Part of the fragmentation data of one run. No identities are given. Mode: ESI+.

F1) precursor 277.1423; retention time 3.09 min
91.0526 (6.1)
93.0625 (6.4)
97.0639 (4.0)
116.0693 (3.0)
133.1011 (4.5)
145.0636 (3.1)
151.0321 (4.0)
174.9620 (3.6)
183.9214 (5.2)
193.1147 (6.2)
197.1013 (4.7)
197.1325 (4.0)
199.1034 (3.3)
199.1566 (3.6)
205.1255 (4.3)
208.0202 (3.8)
208.0826 (4.0)
209.0473 (5.7)
223.0649 (4.9)
234.1243 (3.8)
235.0952 (5.4)
235.1622 (5.0)
237.0423 (3.6)
243.1107 (3.1)
247.1450 (4.7)
249.0354 (4.7)
249.0572 (4.0)
253.0567 (5.6)
261.0773 (5.0)
261.1396 (3.6)
264.1254 (4.2)
265.1118 (4.5)
272.9242 (2.8)
273.1892 (3.0)
275.1280 (9.9)
277.1392 (100.0)

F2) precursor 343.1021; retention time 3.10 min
85.0599 (9.4)
108.0492 (7.9)
120.0783 (7.6)
123.0706 (7.6)
129.0523 (9.7)
143.1049 (7.6)
163.0721 (95.6)
181.0482 (100.0)
181.1156 (8.8)
182.0543 (19.8)
183.0815 (10.4)
201.0960 (10.7)
207.0717 (8.8)
208.0682 (10.4)
221.1471 (7.9)
224.0954 (7.9)
233.0721 (10.7)
235.0733 (8.8)
237.1105 (9.1)
239.0212 (7.9)
248.1400 (9.7)
251.0891 (9.4)
258.0687 (8.2)
265.1400 (7.9)
267.8134 (15.1)
278.1841 (8.2)
281.1815 (8.5)
287.1563 (7.9)
289.1494 (17.9)
299.0782 (9.7)
323.1687 (8.5)
325.2026 (8.2)
327.1882 (11.6)
341.1707 (11.3)
341.2046 (13.5)
341.2594 (16.0)

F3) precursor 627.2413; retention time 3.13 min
107.0445 (15.5)
121.0606 (8.6)
133.0651 (21.0)
149.0594 (28.2)
151.0369 (100.0)
152.0381 (10.0)
157.0738 (11.2)
181.0486 (9.3)
233.0773 (9.3)
239.1326 (11.2)
267.0830 (9.5)
295.0771 (13.1)
297.1636 (9.5)
311.2109 (13.6)
313.0920 (50.1)
314.0940 (13.1)
317.1740 (18.6)
321.1535 (12.2)
325.1681 (9.3)
333.1022 (11.2)
360.1635 (9.5)
367.2113 (14.1)
369.1197 (14.3)
369.1544 (11.5)
415.1457 (10.0)
417.1788 (13.6)
456.1018 (11.0)
459.2276 (11.7)
461.2999 (9.1)
542.0187 (11.0)
623.0387 (13.1)
624.0332 (93.3)
624.2531 (9.3)
625.0341 (15.0)
625.1996 (14.8)
625.3529 (17.7)

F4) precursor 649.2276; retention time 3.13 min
81.0279 (20.3)
149.0576 (9.9)
151.0773 (8.8)
175.1070 (9.6)
184.0739 (24.0)
245.1767 (9.6)
303.1214 (16.3)
307.1584 (8.3)
325.1123 (9.3)
333.1576 (9.3)
335.1776 (13.9)
337.1049 (100.0)
338.1041 (9.6)
345.1357 (9.1)
349.1669 (12.8)
353.2022 (8.8)
363.1791 (10.4)
365.1444 (8.8)
365.1859 (15.2)
366.1374 (8.5)
383.1399 (8.3)
391.2032 (9.9)
404.0958 (12.5)
417.1517 (9.6)
421.2675 (10.4)
434.1276 (12.8)
437.1558 (8.3)
467.2657 (8.8)
471.2160 (10.7)
471.2495 (8.5)
481.2724 (8.8)
485.1817 (8.3)
489.1477 (8.8)
579.3557 (8.3)
647.2957 (8.8)
649.2264 (42.9)

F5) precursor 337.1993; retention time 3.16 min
117.0668 (1.5)
121.0490 (1.3)
121.1020 (1.4)
139.1106 (1.6)
149.0500 (2.1)
153.1267 (1.3)
155.0646 (1.5)
166.0630 (1.3)
169.0448 (1.6)
178.9933 (1.5)
179.1410 (2.2)
190.0750 (1.3)
196.1311 (1.4)
206.0858 (1.3)
207.1085 (1.4)
218.8677 (1.4)
223.0564 (2.3)
225.1280 (1.5)
231.1943 (1.7)
255.1680 (1.4)
262.0837 (2.0)
265.1187 (1.4)
267.1293 (1.4)
267.1684 (1.8)
274.0538 (1.5)
277.1647 (1.5)
282.1027 (2.0)
289.1629 (1.5)
290.1181 (1.7)
295.0445 (1.4)
296.1399 (1.3)
299.2051 (1.3)
319.1654 (1.3)
335.1833 (27.8)
335.2246 (4.3)
337.1994 (100.0)

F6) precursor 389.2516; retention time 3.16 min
115.0700 (4.9)
128.1105 (5.4)
140.0703 (4.0)
143.0654 (6.6)
143.0864 (4.7)
153.0861 (5.4)
161.1332 (5.2)
165.0432 (4.0)
167.1411 (5.8)
207.0783 (4.0)
214.1429 (4.4)
219.0623 (4.0)
221.0966 (3.8)
238.0721 (8.0)
240.1423 (4.2)
241.1364 (4.7)
245.0939 (3.8)
245.1916 (6.5)
249.1116 (4.5)
252.0972 (3.8)
266.0848 (5.6)
271.1288 (7.3)
275.1641 (4.7)
277.1149 (4.5)
282.0994 (3.8)
298.1049 (4.9)
319.0941 (3.8)
319.2140 (4.4)
337.1133 (5.1)
345.1251 (4.9)
351.2445 (4.2)
357.1034 (4.5)
369.1259 (6.6)
387.1498 (5.2)
387.2362 (4.7)
389.2500 (100.0)

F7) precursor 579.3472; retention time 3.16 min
89.0565 (8.6)
99.0768 (9.5)
112.0714 (12.0)
144.0753 (8.9)
177.1135 (17.5)
179.1092 (12.3)
184.0751 (11.7)
191.1435 (10.4)
210.1507 (10.1)
223.1043 (9.5)
267.1593 (20.3)
282.1683 (10.4)
309.1367 (8.6)
310.1634 (10.1)
335.1481 (10.7)
337.0999 (22.7)
349.2090 (12.6)
351.2115 (9.8)
365.1375 (12.0)
367.1525 (15.0)
367.2224 (11.0)
377.1332 (9.2)
379.1327 (9.5)
403.6585 (14.7)
406.1355 (9.5)
409.1944 (8.9)
517.0360 (10.7)
519.0634 (9.2)
538.2371 (11.0)
561.0951 (9.8)
562.9593 (13.2)
576.3262 (11.4)
577.2093 (18.4)
577.2910 (47.2)
577.3329 (85.0)
579.3492 (100.0)

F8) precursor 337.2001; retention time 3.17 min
98.0665 (1.2)
99.0378 (1.4)
107.0881 (1.4)
123.1143 (1.3)
127.0735 (1.3)
146.0663 (1.2)
149.0592 (2.2)
159.1170 (1.6)
161.0894 (1.4)
168.0642 (1.6)
183.0960 (1.5)
189.1202 (1.6)
197.0760 (1.5)
207.1365 (2.5)
211.0872 (1.7)
215.1066 (2.0)
227.0358 (1.4)
238.0384 (1.6)
245.1586 (1.3)
248.0841 (2.3)
249.1974 (1.6)
254.0774 (1.5)
265.1433 (2.2)
277.3306 (1.3)
278.1689 (1.7)
284.0941 (1.3)
301.0997 (1.5)
301.2103 (1.6)
316.8947 (1.3)
317.2050 (1.3)
319.1188 (1.6)
323.1458 (1.6)
334.1616 (1.7)
335.1829 (21.4)
335.2216 (4.5)
337.1986 (100.0)

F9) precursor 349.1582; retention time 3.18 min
107.0494 (33.3)
109.0637 (29.8)
123.0707 (30.9)
149.0437 (35.7)
163.0767 (29.8)
165.0853 (36.9)
166.0898 (26.2)
167.1069 (33.3)
172.9151 (29.8)
176.9791 (28.6)
177.0908 (28.6)
185.1116 (38.1)
189.1660 (30.9)
190.1254 (34.5)
191.0340 (32.1)
195.0950 (28.6)
206.1075 (35.7)
207.0968 (50.0)
209.0990 (27.4)
222.0249 (33.3)
230.0617 (27.4)
235.0951 (59.5)
238.0858 (39.3)
251.1246 (73.8)
277.0976 (36.9)
293.2119 (29.8)
303.0901 (32.1)
313.1772 (29.8)
315.1983 (27.4)
315.3720 (27.4)
321.1531 (33.3)
332.1924 (38.1)
333.1964 (32.1)
339.1498 (44.1)
347.1490 (42.9)
347.1831 (100.0)

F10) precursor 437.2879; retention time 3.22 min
121.0974 (4.2)
123.0781 (4.0)
127.0920 (4.5)
155.0672 (4.2)
155.1006 (4.0)
155.1178 (4.8)
159.1143 (5.2)
175.1567 (7.2)
205.1381 (4.6)
209.1140 (12.9)
218.1461 (4.6)
223.1296 (4.3)
225.1138 (6.3)
233.0754 (4.5)
235.0949 (7.3)
247.0817 (5.7)
252.1231 (4.0)
254.1143 (4.3)
266.1060 (4.5)
271.1334 (4.5)
272.1123 (4.5)
279.1972 (4.0)
283.0247 (4.8)
313.1239 (4.5)
319.0131 (4.3)
349.1954 (7.3)
349.6633 (5.5)
405.1296 (4.8)
417.2457 (5.8)
418.9578 (4.0)
419.2658 (6.4)
420.2774 (6.7)
435.2350 (99.9)
435.2676 (57.0)
435.3357 (4.2)
437.2867 (100.0)

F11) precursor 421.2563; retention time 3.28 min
123.0384 (12.2)
125.0926 (3.0)
138.0607 (3.8)
143.1056 (2.7)
151.0315 (2.7)
151.0731 (3.1)
151.1019 (3.0)
181.1169 (2.8)
185.1172 (4.0)
186.0937 (4.0)
205.0872 (4.2)
208.1360 (3.4)
211.0938 (2.7)
221.1228 (2.7)
231.1408 (3.1)
233.1165 (2.9)
251.0809 (2.9)
269.1806 (3.8)
271.2472 (4.5)
279.1151 (3.9)
289.0711 (3.6)
292.0476 (5.2)
309.1726 (3.4)
323.1402 (2.9)
339.1179 (6.7)
345.0624 (2.8)
352.2379 (3.1)
362.2201 (3.5)
367.0840 (3.8)
383.1517 (3.4)
385.1185 (4.2)
385.7327 (3.5)
386.1230 (3.1)
404.2771 (2.9)
419.2431 (50.4)
421.2551 (100.0)

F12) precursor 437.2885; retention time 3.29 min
147.0811 (3.5)
150.0864 (5.3)
163.0523 (3.2)
166.0818 (3.2)
171.1073 (2.8)
178.0594 (3.7)
189.0513 (3.5)
196.0900 (2.8)
209.0756 (3.1)
209.1226 (2.8)
209.1505 (3.5)
221.1170 (3.9)
235.1337 (3.2)
251.1709 (3.8)
261.1470 (3.0)
261.1678 (2.8)
275.1351 (3.9)
282.2143 (2.7)
283.1250 (3.2)
290.0875 (3.9)
293.1002 (2.7)
317.0775 (3.4)
319.1546 (5.2)
323.1518 (3.8)
325.2167 (4.2)
333.1658 (3.6)
339.1727 (2.7)
339.2313 (3.4)
341.1626 (3.6)
359.2426 (4.0)
365.2226 (2.8)
396.8038 (2.7)
421.2064 (3.1)
435.2361 (83.5)
435.2679 (48.3)
437.2863 (100.0)

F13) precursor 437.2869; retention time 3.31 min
126.0968 (4.7)
144.9766 (4.7)
177.0524 (4.7)
179.0657 (4.7)
187.0377 (6.5)
207.1007 (4.8)
207.1164 (5.7)
227.1398 (5.0)
239.0612 (4.8)
249.1108 (7.0)
267.0642 (5.0)
267.1228 (5.6)
283.1493 (5.9)
287.1410 (5.0)
295.1125 (6.3)
295.1418 (6.6)
304.8415 (6.6)
322.1946 (5.2)
323.2015 (4.8)
325.1394 (9.1)
377.1916 (8.1)
377.2325 (5.2)
383.1574 (6.3)
399.2552 (4.8)
399.2906 (5.6)
401.2194 (5.2)
403.2447 (5.6)
415.1122 (8.6)
417.2591 (7.0)
418.2237 (5.4)
418.2692 (6.8)
419.2495 (8.6)
421.2696 (7.5)
435.2335 (100.0)
435.2744 (71.5)
437.2866 (87.3)

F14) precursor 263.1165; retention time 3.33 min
156.9972 (5.9)
159.1142 (3.1)
160.9246 (3.0)
161.0662 (3.9)
165.0680 (4.1)
187.0643 (3.2)
192.9822 (4.1)
215.9905 (3.0)
253.0974 (3.2)
261.1095 (100.0)
263.1157 (36.1)

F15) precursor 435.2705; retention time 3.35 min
135.1129 (2.3)
143.0691 (3.1)
149.0908 (2.3)
150.0833 (2.2)
161.0927 (3.2)
175.0977 (4.2)
181.1198 (3.3)
213.1126 (2.7)
219.1130 (2.6)
227.1234 (2.8)
228.1286 (2.4)
231.1203 (6.0)
233.1594 (2.3)
249.1445 (2.9)
267.1274 (2.2)
268.0533 (2.5)
287.1373 (2.5)
287.2002 (2.5)
291.8228 (2.6)
307.1905 (2.3)
317.1376 (3.8)
319.1472 (7.6)
348.1645 (2.7)
350.1842 (3.0)
358.1785 (3.0)
377.1915 (4.0)
378.1875 (3.1)
381.2265 (2.9)
401.2240 (6.3)
402.2162 (3.2)
409.1427 (2.7)
415.1999 (2.2)
419.2665 (3.3)
433.2223 (15.5)
433.2610 (17.3)
435.2737 (100.0)

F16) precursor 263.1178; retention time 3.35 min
123.0370 (9.5)
135.0792 (13.7)
150.0596 (10.1)
163.0650 (12.5)
189.0903 (12.5)
201.0971 (11.3)
202.0947 (12.5)
203.0609 (12.5)
213.0473 (11.9)
214.0790 (15.5)
218.9530 (13.7)
222.1137 (10.1)
231.1115 (20.2)
239.0853 (12.5)
246.1185 (11.9)
252.9380 (10.7)
261.0786 (11.3)
261.1067 (100.0)
263.1175 (42.8)

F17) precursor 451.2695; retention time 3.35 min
127.1091 (3.2)
149.0563 (3.9)
165.0940 (4.1)
177.0891 (4.1)
190.0728 (3.9)
195.0892 (4.3)
225.1051 (5.7)
227.1403 (3.7)
231.1011 (3.7)
243.1133 (5.2)
291.1720 (5.6)
317.1812 (3.3)
333.0888 (4.2)
333.2113 (5.2)
334.1323 (4.1)
335.1824 (23.0)
336.1822 (3.5)
340.1425 (3.6)
349.1927 (9.5)
350.1757 (4.1)
370.1807 (3.6)
377.1908 (5.0)
377.2573 (3.5)
391.2141 (4.3)
393.1961 (6.0)
393.2254 (16.9)
393.2679 (7.2)
400.1069 (3.9)
407.2203 (4.2)
413.2389 (3.8)
429.1995 (4.5)
433.2539 (4.6)
442.1187 (4.1)
449.2157 (24.5)
449.2505 (61.5)
451.2684 (100.0)

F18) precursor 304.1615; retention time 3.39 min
81.0634 (34.6)
83.0803 (77.2)
84.0869 (12.7)
85.0620 (14.5)
99.0739 (12.7)
141.0942 (13.6)
149.0537 (13.2)
149.0953 (19.3)
156.1149 (13.2)
159.1140 (15.8)
163.0726 (23.7)
166.0572 (25.0)
173.0431 (13.6)
192.0859 (13.2)
205.1303 (14.0)
207.0679 (14.0)
209.9235 (13.6)
215.0224 (37.7)
216.0316 (14.0)
219.0929 (34.6)
225.0952 (30.7)
229.0959 (13.2)
245.1087 (100.0)
251.0964 (36.8)
253.1724 (12.3)
258.0999 (14.9)
259.1054 (13.6)
264.1574 (15.4)
269.1003 (34.2)
270.1074 (12.7)
287.1187 (68.4)
288.1237 (15.4)
295.0608 (12.7)
295.1562 (54.0)
296.1646 (20.6)
304.1594 (15.8)

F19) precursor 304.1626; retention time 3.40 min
83.0822 (53.3)
99.0761 (48.0)
101.0935 (60.0)
105.0290 (100.0)
125.0948 (33.3)
148.0382 (33.3)
155.1383 (36.0)
157.0540 (46.7)
160.9890 (44.0)
162.9938 (38.7)
178.9947 (54.7)
189.1006 (33.3)
192.0871 (40.0)
197.0114 (62.6)
199.1652 (41.3)
209.0851 (34.7)
215.0190 (65.3)
219.1016 (58.6)
219.1356 (38.7)
225.0658 (54.7)
229.0774 (46.7)
238.0967 (37.3)
244.1271 (44.0)
247.0819 (50.7)
251.2187 (33.3)
253.1473 (33.3)
268.2001 (42.7)
269.1080 (92.0)
270.1152 (61.3)
273.1015 (34.7)
274.1090 (49.3)
284.0810 (41.3)
288.1192 (36.0)
289.1804 (34.7)
302.1404 (81.3)
302.2379 (37.3)

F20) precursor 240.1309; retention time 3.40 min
105.0300 (20.8)
163.0735 (100.0)
164.0777 (10.8)

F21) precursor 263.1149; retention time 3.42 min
261.1092 (100.0)
263.1169 (27.3)

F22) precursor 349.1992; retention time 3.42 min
95.0472 (3.6)
111.0784 (2.4)
135.1122 (5.7)
152.0844 (2.2)
163.0668 (2.5)
174.1242 (2.7)
175.0734 (3.6)
185.1062 (3.3)
189.0982 (2.8)
190.1098 (2.7)
191.0689 (2.3)
197.0175 (6.5)
201.0783 (3.0)
201.1355 (3.3)
213.1417 (2.4)
227.1400 (2.8)
229.0588 (2.8)
233.1115 (3.3)
247.2029 (2.7)
251.1243 (3.7)
260.0560 (2.6)
262.1288 (2.7)
266.0834 (3.6)
270.1440 (2.7)
277.2194 (5.9)
284.0551 (4.5)
285.0739 (2.4)
291.1265 (2.9)
291.1488 (3.3)
291.2202 (2.8)
311.0290 (2.7)
347.1146 (5.1)
347.1511 (6.8)
347.1851 (5.7)
347.2245 (5.3)
349.1986 (100.0)

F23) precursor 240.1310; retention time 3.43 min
105.0296 (24.6)
117.0882 (11.4)
163.0736 (100.0)
164.0773 (9.9)

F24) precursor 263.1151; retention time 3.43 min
261.1101 (100.0)
263.1143 (31.6)

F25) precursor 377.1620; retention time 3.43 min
197.0829 (7.8)
258.1015 (100.0)
259.1019 (3.2)
295.0850 (4.2)

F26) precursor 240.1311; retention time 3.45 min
105.0295 (25.8)
106.0336 (3.1)
117.0878 (9.3)
163.0740 (100.0)
164.0761 (10.0)

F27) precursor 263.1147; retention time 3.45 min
261.1094 (100.0)
263.1159 (34.1)

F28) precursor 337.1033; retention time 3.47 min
97.0293 (2.5)
97.0598 (3.4)
123.0338 (3.0)
123.0773 (2.3)
135.0789 (3.5)
147.1281 (2.9)
155.1043 (2.1)
173.1334 (1.6)
183.0985 (2.2)
184.8845 (1.6)
203.0961 (1.8)
207.1010 (1.8)
207.1210 (1.6)
217.1493 (2.3)
223.1283 (1.9)
225.1190 (1.6)
236.1039 (3.2)
238.9495 (2.3)
257.0711 (1.6)
269.1049 (1.7)
275.0043 (1.7)
275.1257 (1.8)
276.8754 (2.0)
277.1799 (1.6)
291.0299 (1.8)
295.1893 (1.7)
300.1523 (1.8)
301.1700 (2.5)
301.2187 (1.8)
303.1115 (1.7)
305.1759 (3.0)
307.1541 (1.6)
319.1942 (1.7)
335.1803 (13.3)
335.2166 (9.3)
337.1056 (100.0)

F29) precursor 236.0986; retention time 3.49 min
99.9808 (6.2)
105.0314 (37.5)
115.0698 (17.6)
119.0727 (8.2)
133.0964 (7.0)
147.0924 (10.0)
159.0251 (5.3)
163.0742 (100.0)
165.8966 (7.6)
167.0707 (5.3)
170.9436 (6.7)
171.0389 (6.5)
175.0544 (7.6)
177.0858 (4.7)
184.1274 (7.3)
189.1224 (6.7)
196.1047 (7.0)
200.0868 (6.5)
219.1296 (5.0)
221.0856 (6.7)
223.0764 (5.9)
227.0636 (12.6)
228.1296 (5.6)
234.0903 (6.7)
236.0953 (12.6)

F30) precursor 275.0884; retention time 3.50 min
154.0995 (4.2)
157.0764 (3.8)
157.9916 (5.0)
159.1058 (4.4)
175.0991 (4.2)
179.1067 (6.9)
184.9553 (4.4)
189.0379 (4.0)
190.0607 (5.6)
193.1238 (8.5)
193.1612 (3.8)
199.1113 (3.5)
215.0300 (8.1)
215.0576 (5.2)
215.0855 (3.8)
215.1406 (5.6)
228.1376 (3.8)
229.1234 (7.1)
231.1002 (3.8)
234.0615 (4.6)
237.1898 (5.4)
257.2003 (4.8)
273.0976 (4.8)
273.1649 (4.4)
275.0899 (100.0)

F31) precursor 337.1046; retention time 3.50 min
117.0677 (1.4)
123.0603 (1.3)
125.0783 (1.4)
127.1232 (1.5)
141.0904 (2.7)
147.0728 (1.5)
159.9758 (1.4)
161.0636 (1.6)
166.0943 (1.9)
179.0751 (1.7)
182.0051 (1.9)
191.1743 (1.4)
192.0685 (1.7)
197.0642 (1.6)
227.0610 (2.6)
243.1352 (1.3)
247.1259 (1.3)
256.0427 (2.1)
258.1114 (1.6)
273.1314 (1.5)
284.1208 (1.5)
290.1316 (1.6)
291.1292 (1.9)
291.1961 (2.4)
293.0946 (1.4)
298.0148 (1.5)
298.1244 (1.6)
306.1769 (1.8)
309.1562 (2.0)
313.0662 (1.4)
319.2682 (2.5)
321.2064 (1.4)
335.1320 (2.5)
335.1782 (3.9)
335.2279 (3.1)
337.1057 (100.0)

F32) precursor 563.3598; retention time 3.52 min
170.1237 (5.4)
199.1212 (5.1)
231.1365 (6.3)
233.0771 (4.9)
235.7907 (6.3)
251.1213 (7.4)
271.1491 (5.4)
307.0630 (6.0)
307.1921 (4.9)
317.1500 (6.0)
321.2934 (4.9)
323.1833 (4.7)
323.2399 (4.6)
337.1083 (16.9)
345.1969 (4.7)
347.1584 (5.4)
351.1753 (5.1)
351.2151 (6.3)
353.2234 (6.5)
357.2184 (7.0)
371.1444 (4.6)
377.2394 (7.8)
407.2120 (5.9)
419.2080 (5.7)
423.2236 (5.4)
445.2482 (6.0)
447.0144 (5.1)
447.2638 (6.6)
453.5058 (4.7)
504.3555 (5.1)
513.2473 (4.7)
545.3494 (6.6)
560.3218 (5.1)
561.3359 (84.7)
561.4527 (4.6)
563.3535 (100.0)

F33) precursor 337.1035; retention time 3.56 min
95.0821 (1.3)
135.0835 (1.4)
151.1133 (1.4)
153.0896 (2.3)
161.0244 (1.5)
165.0894 (1.4)
173.0928 (1.5)
177.0874 (1.7)
183.1026 (2.0)
187.1411 (1.6)
193.1207 (1.4)
195.0644 (1.7)
197.0279 (1.4)
205.1204 (1.3)
219.1422 (1.7)
221.1176 (1.3)
223.0613 (1.3)
225.1058 (2.5)
227.0597 (1.3)
251.1638 (1.3)
253.0117 (1.3)
254.1204 (2.2)
256.0342 (1.5)
257.9858 (1.3)
267.0313 (1.5)
277.1529 (1.5)
281.1310 (1.5)
288.1490 (1.4)
298.1204 (2.0)
300.0839 (1.4)
319.1913 (1.7)
335.1492 (2.9)
335.1877 (5.0)
335.2155 (10.1)
335.2583 (1.4)
337.1048 (100.0)

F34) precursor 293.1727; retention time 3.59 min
81.0624 (7.3)
93.0658 (13.5)
95.0377 (6.2)
123.0396 (56.0)
124.0360 (6.5)
151.0772 (9.1)
151.1035 (9.1)
156.0613 (7.8)
157.0444 (6.2)
165.0889 (11.7)
169.1190 (5.7)
177.0870 (13.2)
179.0709 (10.4)
183.0984 (22.8)
195.1357 (9.6)
201.0977 (7.5)
203.1427 (6.2)
205.1237 (7.8)
208.0959 (6.0)
209.1506 (5.7)
210.1173 (7.8)
211.1762 (8.8)
213.0479 (5.7)
217.1570 (8.8)
229.0695 (5.7)
235.1290 (37.3)
238.0081 (9.6)
244.1401 (6.5)
247.0867 (8.6)
275.1931 (7.8)
276.2108 (7.5)
277.1744 (6.0)
287.1155 (26.2)
288.0330 (8.6)
288.1171 (6.0)
293.1693 (100.0)

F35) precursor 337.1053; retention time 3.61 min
95.0867 (1.7)
117.0692 (1.0)
118.0744 (1.1)
137.0937 (1.1)
139.0756 (1.7)
141.0543 (1.0)
150.0912 (1.0)
159.0810 (1.0)
167.1077 (1.0)
179.1021 (1.2)
189.0556 (1.0)
190.0740 (1.5)
193.1187 (1.0)
205.1278 (1.3)
208.1028 (1.6)
210.1656 (1.3)
219.0979 (1.0)
230.0456 (1.3)
231.1214 (1.6)
232.1051 (1.1)
237.0397 (1.3)
261.1425 (1.3)
267.1207 (1.1)
275.0557 (1.3)
279.1404 (1.3)
285.0616 (1.2)
292.1233 (1.3)
292.1589 (1.2)
293.1251 (1.1)
295.0845 (1.6)
301.1266 (1.0)
303.1979 (2.0)
319.1899 (2.5)
328.0351 (1.5)
335.1826 (11.3)
337.1055 (100.0)

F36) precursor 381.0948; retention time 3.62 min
119.0828 (12.5)
125.0776 (5.1)
125.0906 (5.1)
152.0417 (5.6)
154.1299 (9.1)
165.1252 (8.1)
180.1255 (5.8)
189.0255 (5.6)
191.1127 (5.8)
195.0164 (5.8)
199.1016 (8.4)
208.1322 (5.3)
233.0782 (36.9)
234.0795 (6.7)
238.0234 (6.5)
263.2343 (7.2)
273.1230 (7.0)
277.1379 (7.9)
278.1813 (8.4)
282.1128 (5.6)
285.2224 (6.3)
298.1434 (6.3)
307.1985 (6.3)
320.2620 (8.1)
327.2391 (7.7)
336.2002 (8.4)
345.2360 (10.2)
359.1362 (5.3)
360.6863 (5.6)
361.1997 (8.8)
363.2178 (8.4)
378.2221 (5.3)
379.1449 (9.3)
379.1936 (20.0)
379.2231 (23.4)
381.0948 (100.0)

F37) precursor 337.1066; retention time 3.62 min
112.0422 (1.8)
121.1008 (1.4)
151.0761 (1.4)
157.0227 (1.2)
175.0074 (1.5)
182.9704 (1.3)
193.1159 (1.3)
195.1011 (1.2)
199.9817 (1.5)
201.1265 (1.2)
210.0322 (2.0)
213.0432 (1.8)
221.0697 (1.7)
235.1739 (1.2)
239.1059 (1.8)
242.0954 (1.5)
257.1491 (1.2)
259.1337 (2.6)
261.0517 (2.0)
261.1401 (1.3)
267.0428 (1.2)
273.1606 (1.7)
278.1347 (1.2)
286.1367 (1.3)
289.1809 (1.2)
293.2102 (1.4)
297.0943 (1.4)
297.1378 (1.3)
309.1522 (1.2)
313.9849 (1.3)
321.2033 (1.9)
335.1002 (1.5)
335.1832 (13.7)
335.2187 (5.5)
335.2492 (1.6)
337.1040 (100.0)

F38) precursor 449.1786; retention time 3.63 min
133.0612 (1.6)
151.0702 (1.7)
191.1052 (1.6)
193.1164 (2.5)
193.1386 (1.3)
195.0942 (1.3)
217.1307 (1.5)
217.1467 (1.5)
227.1255 (5.8)
229.0723 (1.3)
233.0812 (1.8)
233.1151 (3.6)
237.1130 (1.9)
241.1562 (2.0)
248.1082 (1.3)
250.1274 (2.1)
251.1242 (2.1)
259.0437 (1.4)
271.2061 (1.8)
279.1549 (1.7)
293.1770 (2.1)
307.1547 (1.7)
317.1837 (1.4)
323.1511 (2.0)
333.0935 (5.0)
351.2134 (1.8)
367.1095 (1.8)
415.2853 (1.3)
429.2422 (3.9)
430.2512 (1.9)
431.2438 (1.8)
433.2569 (1.3)
446.7147 (1.4)
447.2367 (8.7)
447.2760 (6.5)
449.1765 (100.0)

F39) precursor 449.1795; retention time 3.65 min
89.0540 (3.7)
97.0235 (2.4)
105.0287 (6.1)
147.0753 (2.3)
149.0549 (19.2)
157.0102 (2.3)
191.0994 (3.3)
193.0549 (3.1)
193.0913 (2.8)
193.1154 (2.7)
195.1135 (2.8)
199.1252 (2.8)
209.1140 (5.7)
217.0525 (2.4)
223.0922 (3.5)
229.0630 (2.4)
248.0564 (2.2)
248.1336 (2.2)
251.1043 (2.6)
265.0097 (2.3)
267.1388 (3.3)
275.1150 (2.4)
283.1741 (2.5)
293.1249 (2.2)
295.2204 (2.3)
317.6590 (2.4)
333.0916 (4.3)
351.2202 (2.3)
361.0115 (2.7)
378.1474 (2.5)
388.2150 (2.4)
389.1940 (3.2)
421.1969 (2.5)
447.2485 (12.2)
447.3268 (2.5)
449.1794 (100.0)

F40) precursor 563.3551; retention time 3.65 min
95.0373 (5.5)
123.0832 (5.4)
143.0787 (4.7)
173.1046 (7.0)
201.1267 (13.9)
249.1366 (4.9)
251.1935 (4.4)
260.1244 (4.4)
277.1744 (6.4)
279.1562 (5.2)
283.1344 (5.8)
295.1556 (5.0)
307.1525 (6.6)
313.1061 (4.7)
323.1897 (5.2)
337.1080 (18.7)
345.2139 (6.1)
363.2504 (8.1)
371.1437 (7.2)
375.2133 (5.8)
401.1575 (5.2)
404.2861 (7.3)
447.2672 (6.7)
449.2254 (6.6)
463.2522 (5.4)
505.3055 (4.4)
522.2506 (4.6)
522.3140 (4.6)
531.2679 (4.9)
545.3085 (4.4)
560.2761 (5.7)
560.3301 (17.6)
561.2053 (4.6)
561.2619 (18.5)
561.3346 (77.5)
563.3538 (100.0)

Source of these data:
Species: Homo sapiens
MS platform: maXis
Study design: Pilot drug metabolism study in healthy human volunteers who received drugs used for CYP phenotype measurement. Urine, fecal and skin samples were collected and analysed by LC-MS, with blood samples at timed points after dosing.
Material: skin
Clinical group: healthy
Data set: DrugMetabolism
MassIVE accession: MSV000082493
